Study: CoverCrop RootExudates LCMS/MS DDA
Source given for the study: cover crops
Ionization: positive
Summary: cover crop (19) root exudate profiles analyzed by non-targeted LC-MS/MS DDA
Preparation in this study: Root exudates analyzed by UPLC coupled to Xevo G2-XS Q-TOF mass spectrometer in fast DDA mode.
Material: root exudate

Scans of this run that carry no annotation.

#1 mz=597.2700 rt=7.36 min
409.1836:100 512.1632:60 207.0671:43 513.1533:41 229.0511:37 437.2114:34 401.2026:32 227.1429:31 488.1410:30 290.1610:29 265.1067:28 266.1391:27 438.2215:27 149.0188:26 287.1153:26 465.2825:26 449.2729:23 423.1928:23 560.3444:23 187.0977:22 323.1390:22 324.9966:21 568.9465:20 354.1901:20 538.8056:19 391.1894:18 480.0527:18 507.2005:18 580.2817:18 133.0931:18 171.0647:18 389.2789:18 476.2629:18 551.3140:18

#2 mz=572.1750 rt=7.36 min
469.0801:100 207.0689:48 353.0023:43 411.0351:42 469.1018:31 149.0224:25 187.1053:23 555.3076:22 265.1070:22 347.1503:21 139.0795:18 352.9846:18 221.1223:15 441.2216:15 209.0890:14 289.1118:14 241.1471:12 267.1096:11 476.2954:11 417.0526:11 268.1190:10 247.0988:10 550.2950:10 343.1416:10 266.1126:9 352.1407:9 229.0495:9 238.0206:9 509.2682:8 221.0896:8 527.2838:8 554.3474:8 185.0610:7 385.1083:7 138.0631:7

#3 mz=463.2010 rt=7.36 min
265.1082:100 463.2010:66 315.1299:59 149.0197:47 230.1230:39 315.1216:33 363.1316:32 319.2068:31 419.2798:30 169.1044:28 326.1840:27 144.0744:26 390.1419:24 196.1360:24 229.0398:24 129.0619:23 417.2670:23 135.0534:22 339.1178:21 207.0707:19 293.1748:19 261.0074:18 157.0901:17 228.1391:17 333.1653:17 438.2231:17 181.0596:17 236.1344:16 410.8043:16 109.1033:16 170.0160:15 213.0765:15 279.1617:15 163.1116:15 205.1458:14 335.1628:14

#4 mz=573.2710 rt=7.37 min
469.0806:100 411.0427:38 470.0897:38 353.0052:29 412.0517:19 295.2397:17 229.0482:15 354.0134:15 305.0985:12 334.1387:12 353.0170:11 352.9883:11 207.0610:10 474.2356:10 153.1209:9 265.0990:9 564.2781:9 178.0841:8 194.1339:8 358.1239:8 471.1511:8 421.2010:8 457.0865:7 461.1411:7 385.1174:7 530.2599:7 470.0579:7 277.1037:7 515.2407:7 179.0304:7 324.6685:7 513.2495:7 208.1784:6 291.1203:6 492.0755:6 494.2299:6

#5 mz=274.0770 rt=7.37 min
174.0189:100 175.0271:10 256.0941:7

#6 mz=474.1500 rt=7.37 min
189.0558:100 149.0276:97 149.0197:89 299.0482:88 358.0976:87 190.0589:75 208.0656:74 358.0857:66 191.0659:60 208.0750:56 300.0517:46 253.9435:43 355.0858:40 356.0846:40 359.0966:40 387.1448:40 298.0467:39 150.0263:37 357.1009:32 207.0624:31 201.2221:29 433.2586:28 474.1505:24 122.0365:24 165.0899:24 268.1136:24 235.0982:23 192.0597:22 357.0834:22 408.2318:22 123.0448:21 251.0491:21 429.0995:21 265.1109:21 268.2154:20 342.0942:20

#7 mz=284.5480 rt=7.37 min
117.0760:100 95.0875:67 153.0820:62 112.0418:52 228.1719:50 129.0727:45 158.0016:45 188.1059:45 268.0393:40 207.1080:39 202.1613:38 240.2458:37 93.0734:36 105.0383:35 155.0966:32 169.1052:32 162.1336:31 198.1374:31 244.1745:30 153.9988:29 243.1512:29 156.0975:28 229.0856:28 266.2003:28 120.0795:27 163.0095:27 186.1460:27 213.1142:27 187.0519:26 189.0822:26 113.0482:24 144.0421:24 225.0924:24 252.1385:24 140.1098:23 210.1449:23

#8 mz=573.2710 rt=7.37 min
469.0871:100 353.0064:36 411.0405:33 470.0829:22 417.0562:16 453.1059:13 207.0612:9 353.9961:8 175.1228:8 293.0833:7 352.9873:7 445.7619:7 265.1135:6 500.2906:6 555.2567:5 492.2361:5 514.5186:5 412.0492:5 564.8196:5 210.1162:5 286.1233:5 458.1275:5 533.2496:5 172.0625:4 471.1540:4 448.2173:4 411.0202:4 454.0922:4 494.8664:4 533.1678:4

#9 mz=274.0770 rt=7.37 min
174.0227:100 174.0140:28 175.1171:16 103.0216:9 146.0309:9 122.1133:8 193.1132:7 116.0686:7 256.0943:6 175.0253:6 105.0696:6 79.0541:6 119.0635:5 81.0757:5 192.1805:5 158.0253:4 192.1076:4 219.1732:4 148.1220:4

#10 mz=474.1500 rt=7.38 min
190.0627:100 207.0650:80 358.0884:77 151.0278:69 189.0551:69 357.0902:69 356.0872:59 149.0217:51 416.1437:46 299.0448:44 358.1164:40 208.0771:37 298.0499:34 191.0560:32 299.0568:31 249.1017:31 150.0247:29 300.0467:29 209.0679:28 232.1381:28 327.2351:28 431.3124:28 105.0736:28 391.8072:26 209.0778:24 267.1259:24 297.0471:24 191.0643:24 275.1317:23 354.1712:22 192.0591:20 149.1022:19 355.0941:19 434.1784:18 263.1279:18 312.1206:18

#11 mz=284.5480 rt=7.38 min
204.9782:100 149.0346:69 174.1154:65 143.0876:60 177.0883:56 149.0240:53 115.0200:50 240.2289:50 227.0973:45 241.1009:45 96.9955:44 268.1347:43 91.0545:39 209.0971:38 203.1157:35 158.0952:34 242.1921:34 131.0862:32 164.1113:32 239.0771:32 125.1015:30 184.1350:30 243.2111:30 208.1202:29 103.0414:28 133.1003:28 145.1015:28 146.0685:28 136.0492:26 210.1212:26 227.1369:26 95.0843:25 100.0383:25 138.1280:25 147.0760:25 147.9836:25

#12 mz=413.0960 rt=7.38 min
297.0394:100 149.0236:69 189.0545:41 355.0804:25 207.0662:14 298.0439:10 356.0868:4

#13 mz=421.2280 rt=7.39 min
207.0651:100 149.0244:62 253.1328:47 421.2224:32 191.1494:32 381.1902:27 381.1337:26 245.1689:25 205.1414:24 189.0490:22 265.1154:22 148.0476:22 231.0338:20 193.0083:19 322.1896:19 264.1622:18 157.0500:18 121.0322:18 215.0926:18 223.1375:18 404.2463:18 203.0376:17 404.2734:16 87.0493:16 216.1484:16 204.9817:15 219.0974:14 106.0674:14 240.2249:14 333.2336:14 366.7531:14 141.0105:13 163.1488:13 181.0711:13 293.1976:13 317.1607:13

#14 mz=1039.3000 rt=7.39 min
511.1613:100 551.1157:38 512.1664:25 511.1843:19 1039.2991:16 589.3998:12 551.2335:11 551.1472:11 1013.3522:10 736.2427:8 986.6037:7 692.3002:7 966.1912:6 722.9572:6 493.0851:6 919.2045:6 542.0900:5 553.1223:5 874.2220:5 259.1501:5 994.9849:5 800.1689:5 824.6546:5 455.0761:5 455.0973:5 514.1115:5 986.0012:5 666.2285:5 855.2979:5 1030.4248:5 542.0670:4 614.2018:4 917.5101:4 994.4188:4 543.1448:4 563.2721:4

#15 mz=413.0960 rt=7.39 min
297.0386:100 149.0236:67 189.0540:33 355.0827:25 207.0651:12 298.0445:9 356.0890:6 190.0592:4

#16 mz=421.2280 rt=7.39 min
149.0201:100 157.0487:92 247.0947:75 142.1233:62 318.1660:60 357.0923:59 286.0077:55 121.0646:53 278.1838:49 351.1117:47 404.2527:47 215.0912:46 295.1562:43 338.1479:43 375.2001:43 235.1381:42 321.2285:42 265.1023:41 253.0921:40 122.0529:37 251.2174:37 278.2214:37 123.0874:36 135.0467:36 100.1176:35 105.0346:35 293.2392:34 296.2710:34 312.1960:34 351.2137:34 133.0962:33 139.0407:33 302.0845:33 259.1207:32 338.1905:32 111.0425:30

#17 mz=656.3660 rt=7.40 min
656.3586:100 357.1891:56 121.1104:47 177.1139:37 566.2018:33 89.0604:28 99.0464:26 149.0266:26 435.2637:25 99.0509:24 629.3595:24 133.0931:23 542.3644:22 504.1927:21 317.1865:19 477.2590:17 472.3172:16 610.3713:16 285.0895:16 571.2667:16 482.2758:15 578.8325:15 606.3541:15 391.1827:15 142.0965:14 544.2478:13 133.0859:13 245.1049:13 293.1678:13 400.2894:13 429.1554:13 605.3036:13 207.1121:12 612.2579:12 615.7662:12 627.6960:12

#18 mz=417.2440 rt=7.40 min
250.1389:100 250.1484:89 308.1274:50 149.0226:44 371.1966:42 355.2539:39 376.2043:34 347.1981:33 168.1458:30 325.1813:30 277.1292:27 193.0666:27 377.1483:26 217.0716:26 259.1078:25 411.3493:25 251.1557:23 231.1416:22 171.1218:21 189.0914:21 157.0963:21 179.1444:21 281.0719:21 149.0591:20 185.0113:20 185.9707:20 208.0665:20 245.2102:20 382.2244:20 112.1150:19 190.1029:19 228.0330:19 257.2052:19 297.0428:19 328.1261:19 336.1586:19

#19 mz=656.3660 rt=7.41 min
285.1774:100 177.1113:73 99.0504:56 265.1126:49 99.0442:48 510.2171:47 357.1925:46 489.8160:44 608.4342:35 396.2330:35 479.6671:34 337.0358:33 305.0695:32 537.1934:32 114.0925:31 639.3577:31 207.0661:30 358.1941:29 436.2795:27 381.0575:25 451.1922:24 541.2919:24 126.0600:23 97.9737:22 617.1051:22 457.2505:21 169.0879:21 546.2739:20 638.3722:20 415.2794:19 435.2647:19 484.9629:19 599.1371:19

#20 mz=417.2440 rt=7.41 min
236.1307:100 250.1522:66 322.1490:27 250.1394:26 228.1270:22 333.2863:21 236.1158:20 279.1239:20 345.1979:19 399.1952:19 267.1164:19 328.3101:15 222.1718:14 172.0159:14 216.1809:13 231.1488:13 122.0908:13 139.0411:12 142.9366:12 335.2670:12 204.1257:12 219.1012:12 228.0893:12 291.0405:12 289.1669:11 272.0503:11 302.2120:11 137.0213:10 241.0889:10 347.1781:10 121.0319:10 159.1216:10 296.2257:10 325.6849:10 381.1919:10 154.0278:10

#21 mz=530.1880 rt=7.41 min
530.1925:100 150.0268:80 207.0620:79 149.0238:78 208.0734:58 404.2000:46 207.0744:46 127.0798:33 403.2172:32 266.1165:30 149.0339:24 317.1285:24 247.0570:22 315.1960:22 227.0428:21 265.0994:19 481.6771:19 445.1469:17 195.0996:17 199.1214:17 356.1006:17 448.2253:16 265.1129:16 324.1458:16 333.1706:16 448.7563:16 182.0678:15 146.1153:14 149.1006:14 172.0346:14 207.0297:14 261.0804:14 311.1427:14 114.1014:13 329.1726:13 515.9843:13

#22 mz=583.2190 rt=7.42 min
543.1498:100 480.0600:48 345.1445:31 480.0414:31 207.0663:26 265.1032:22 265.1152:20 140.0730:20 247.0681:20 378.0256:19 525.1683:17 275.9944:17 436.0261:16 566.3782:14 444.0580:13 479.1945:13 427.0207:11 363.1577:11 565.3649:10 504.2243:10 133.1055:10 261.0836:10 305.1006:10 537.2925:10 543.0917:10 483.2407:10 485.0555:10 299.1309:9 384.1533:9 427.0017:9 469.1295:9 427.0518:9 537.2293:9 552.7354:9 134.0937:9 296.1647:9

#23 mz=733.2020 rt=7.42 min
149.0258:100 511.1738:92 622.4292:60 542.7843:57 350.1404:52 510.1571:50 501.2603:48 628.4236:45 614.2164:45 281.1091:41 618.2844:39 646.0154:38 265.1129:37 509.1384:37 450.7358:36 545.1489:36 471.7049:35 207.0756:31 630.1354:31 408.1569:30 423.0468:30 493.1752:30 642.7626:27 563.3312:25 448.2706:25 489.1780:25 629.7672:25 635.1874:25 723.8857:25 393.1213:24 531.3412:24 177.1248:23 410.0233:23 105.0699:22 168.0675:22 491.8944:22

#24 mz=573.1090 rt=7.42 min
469.0812:100 353.0021:22 411.0436:22 470.0859:12 527.1280:12 393.0219:9 352.9883:7 527.1087:5 492.3442:5 248.1404:5 268.1433:4 527.2557:4 244.1888:4 448.6614:4

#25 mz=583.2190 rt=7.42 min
543.1438:100 345.1512:37 480.0473:37 359.1508:35 207.0642:35 247.0787:30 345.1353:27 427.0086:25 359.1700:20 261.0851:17 480.0805:16 307.1656:15 193.0521:13 346.1338:13 266.1103:12 485.0677:12 537.2013:12 400.0278:12 163.0726:11 538.2939:11 543.0976:11 544.0942:11 275.0813:10 444.2138:10 428.0292:10 494.0723:9 539.2477:9 347.6979:9 567.3567:9 537.0767:8 565.2985:8 245.1608:8 121.0335:8 387.1068:8 523.8436:8 462.1707:8

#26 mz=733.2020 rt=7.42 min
733.2111:100 207.0626:4 281.1285:4 207.1144:3 509.1411:3 511.1479:3 149.0317:2 177.1145:2 477.2805:2 245.1167:2 413.1210:2 609.9694:2 501.2352:2 715.3565:2 694.2915:2 508.5625:2 631.2722:2 238.1165:2 726.2866:2 626.2759:2 565.2748:2 381.7569:2 98.1010:2 300.2055:2 302.0702:2 363.0602:2 301.1275:2 510.1517:2 528.2712:2 573.4749:2 724.8723:2 247.0313:2 417.2570:2 511.1743:2 453.1123:2 415.0602:1

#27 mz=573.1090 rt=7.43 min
469.0789:100 527.1318:48 411.0397:43 352.9983:29 470.0946:11 527.1751:11 533.1497:9 415.1568:8 207.0677:8 470.0726:8 528.1201:7 393.0309:7 405.2759:7 216.0646:7 477.2599:6 491.2689:6 518.2384:5 379.3925:5 121.1075:5 445.1531:5 223.1543:5 255.1458:5 432.1509:5 306.1431:5 341.1541:4 509.2128:4

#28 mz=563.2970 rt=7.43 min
207.0645:100 149.0240:93 265.1101:72 563.2966:69 380.2076:26 126.1321:25 428.2881:18 376.2457:16 547.2349:15 144.0821:15 189.0586:15 323.1542:15 401.1771:13 237.1296:12 405.1560:12 229.0697:12 455.1711:11 179.1033:11 505.3476:11 162.0972:11 292.9984:10 544.8331:10 286.0514:10 437.1848:10 349.1895:9 268.0867:9 505.2034:9 234.1171:9 279.1118:9 415.2211:9 210.0686:8 483.2713:8 363.0716:8

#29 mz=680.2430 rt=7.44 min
471.1655:100 265.1150:42 265.1033:31 645.2182:31 413.1222:26 627.2091:25 207.0656:23 472.1666:22 413.1422:19 266.1131:14 265.1243:13 646.2219:9 215.0887:8 680.2436:7 247.0966:7 233.1013:7 628.2304:6 447.2726:5 628.2010:5 557.1111:5 599.2349:4 589.3356:4 509.1501:4 530.6992:4

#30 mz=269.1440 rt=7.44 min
121.1027:100 95.0874:70 79.0606:44 159.0852:36 109.1005:35 171.0910:35 153.0880:33 67.0574:31 206.8378:31 140.0500:30 193.0072:30 111.0427:27 107.0854:26 121.0615:25 135.0702:25 181.1050:25 149.0225:24 226.1572:24 91.0560:24 153.1289:22 159.0220:22 227.1627:21 255.0458:20 195.1170:19 205.1061:19 123.1183:18 133.0704:17 137.0982:16 137.1247:16 152.0327:16 225.1393:15 148.0874:15 151.0742:15 154.1046:15 186.2147:15 210.0865:15

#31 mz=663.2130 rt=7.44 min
471.1642:100 265.1037:51 413.1284:44 627.2156:23 265.1177:23 472.1613:18 157.0506:18 645.2327:14 207.0627:11 247.0980:10 632.4609:10 355.0793:9 266.1098:9 350.2237:9 207.0744:8 471.1974:7 645.2532:6 453.1448:6 247.1094:6 266.0981:6 541.1805:6 171.1599:6 619.2633:5 167.0297:5 569.1550:5 482.1273:5 503.2323:5 149.0199:5 521.1790:5 570.1655:4 215.0908:4 541.3010:4 646.2153:4 397.2566:4 177.1153:4

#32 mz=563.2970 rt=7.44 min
207.0697:100 149.0269:53 265.1084:39 545.2897:25 497.1486:17 323.1512:16 382.2060:15 528.2718:15 550.2556:15 149.0172:14 114.0963:11 358.1670:11 149.0075:11 205.1192:11 265.0988:10 269.0511:10 295.1227:10 446.2820:10 237.1203:9 541.2853:9 402.0457:9 461.1759:9 469.0809:9 243.0217:9 289.0768:9 237.0717:9 415.1918:9 355.0775:8 505.1440:8 492.2431:8 415.2308:8 444.8224:8 124.0434:8 506.2113:8

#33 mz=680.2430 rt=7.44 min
471.1667:100 265.1067:56 207.0677:20 413.1213:20 645.2312:18 266.1104:16 627.2157:13 662.2827:11 472.1654:11 646.2183:10 518.8683:9 355.0869:8 483.1332:7 469.1744:6 233.1068:6 645.2058:6 149.0245:6 663.2037:6 472.1865:5 628.2249:5 641.3978:5 641.8190:5 189.0616:5 645.8601:5 215.0951:5 413.2522:5 157.0511:4 587.1930:4 542.1853:4 439.1590:4 627.1871:4

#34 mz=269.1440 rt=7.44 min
107.0855:100 149.0257:58 169.1061:53 187.1453:50 79.0596:50 195.1025:44 137.1286:44 226.1586:39 193.1125:38 210.1281:37 81.0705:36 93.0742:33 147.1244:32 135.0850:29 171.1191:29 121.0975:26 195.1140:25 227.1635:24 229.0264:24 239.1387:23 89.0323:23 252.1812:23 123.0474:22 239.1646:20 139.0604:20 55.0524:19 107.0526:19 115.0100:19 133.1012:19 181.0105:19 198.1267:19 241.1617:19 79.0533:18 210.1873:18 161.0514:17 85.0315:16

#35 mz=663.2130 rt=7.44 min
265.1069:100 471.1625:77 413.1211:46 208.0664:17 266.1203:17 472.1815:15 207.0785:14 207.0685:14 157.0465:14 355.0819:11 439.1082:10 414.1212:10 663.2048:10 149.0296:10 628.2199:8 207.0589:8 189.0613:7 217.1067:7 414.1536:7 645.2264:7 215.0865:6 149.0209:6 307.1534:6 335.1087:6 541.1663:6 453.1824:6 247.0952:6 216.1012:6 297.0448:6 277.0780:5 327.0806:5 471.1930:5 355.1101:5 484.1362:5 522.2526:5 471.1296:5

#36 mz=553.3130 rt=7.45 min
429.7654:100 513.1594:74 504.2959:73 389.1530:71 423.2677:61 309.1194:59 512.1439:56 186.0995:50 453.1292:49 438.6899:49 121.0293:48 216.1438:46 385.1656:46 293.1245:45 535.2455:44 149.0189:42 366.6963:42 229.0503:40 265.1173:40 453.1140:40 512.1602:40 207.0692:39 454.2789:39 536.2213:38 149.0295:37 454.1126:37 311.1833:36 459.2714:34 113.0626:32 199.1032:32 253.1607:32 426.2226:32 442.2068:32 435.7760:31 512.1274:31

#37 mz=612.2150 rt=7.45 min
215.0935:100 421.1536:8 141.0757:8 157.0532:6 265.1035:6 216.0948:6 236.0725:5 287.1543:5 509.1490:5 575.3387:5 444.2151:5 182.1199:5 247.0962:5 250.1277:5 285.1550:5 483.1867:5 229.0399:4

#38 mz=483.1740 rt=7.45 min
367.1233:100 305.1133:63 457.2446:59 205.0944:58 255.0918:58 207.0762:55 157.0801:50 439.2015:49 327.1387:44 215.0917:42 276.1760:42 222.1580:41 227.1471:41 280.1997:41 305.1006:41 193.0561:39 259.1295:38 216.0970:37 273.0963:37 117.0879:36 361.0994:36 105.0708:35 129.0540:35 207.0603:35 219.1026:35 223.0742:35 476.4857:35 298.1873:34 383.7270:34 306.0435:31 405.2837:31 236.9399:30 124.0294:29 464.3077:29 233.1531:28 442.2706:28

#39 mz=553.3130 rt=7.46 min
512.1627:100 135.0630:77 513.1553:67 454.2771:51 259.1343:34 476.3180:33 212.0654:31 280.1345:31 536.2573:31 453.1147:30 251.1135:28 267.1310:28 472.0799:28 229.0597:27 516.7850:27 149.0280:26 266.1304:25 89.0565:25 229.0458:24 150.0254:23 277.1741:23 448.1976:23 512.1324:23 149.0214:23 281.1558:23 356.9468:21 378.2174:21 150.0399:20 455.1863:20 478.2525:20 207.0685:20 327.1347:20 469.3207:20 494.3466:19 295.1394:18 473.7115:18

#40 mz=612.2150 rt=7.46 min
215.0921:100 216.0918:10 421.1502:9 157.0518:8 230.0577:7 296.0597:7 604.3834:7 207.0661:6 143.0826:6 483.1638:5 265.1050:5 321.8596:5 185.1105:5 99.0380:4 169.1067:4
